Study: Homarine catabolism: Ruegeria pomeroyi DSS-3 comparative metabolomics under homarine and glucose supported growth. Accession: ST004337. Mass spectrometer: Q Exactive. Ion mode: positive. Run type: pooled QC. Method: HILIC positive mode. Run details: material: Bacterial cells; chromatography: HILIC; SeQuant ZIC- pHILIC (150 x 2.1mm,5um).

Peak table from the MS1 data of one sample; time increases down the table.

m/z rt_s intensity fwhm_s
126.1026 290 2.5e5 1
117.1024 290 2.5e5 1
89.0714 290 2.4e5 1
117.0660 290 2.0e5 1
69.0454 290 1.9e5 2
115.0868 290 1.9e5 1
127.0866 290 1.7e5 1
75.0559 290 1.7e5 1
102.0665 290 1.7e5 1
609.3226 290 1.7e5 2
113.0711 290 1.6e5 1
99.0557 290 1.6e5 1
269.1072 293 6.8e5 30
268.1037 295 6.3e6 30
144.1382 298 2.2e5 25
136.0617 304 1.7e6 25
166.0861 317 9.3e5 31
120.0809 317 7.3e5 30
174.1364 327 2.2e5 31
143.0833 332 1.5e5 3
143.0832 333 1.8e5 1
142.0773 338 7.8e5 7
276.1955 341 4.9e5 519
143.0832 342 6.5e5 6
123.0998 346 2.4e5 307
143.0831 348 1.2e6 6
143.0831 351 1.4e6 3
143.0831 357 1.8e6 6
142.0711 358 3.8e5 13
178.1225 358 1.7e5 294
147.0915 358 1.6e5 332
136.1120 360 3.9e5 386
140.0676 361 3.8e5 25
98.0906 362 2.5e5 21
143.0780 362 5.0e5 23
60.0451 362 1.5e5 46
144.0841 363 1.6e5 21
141.0735 363 8.7e7 25
142.0797 363 2.5e7 26
138.0549 363 2.5e6 25
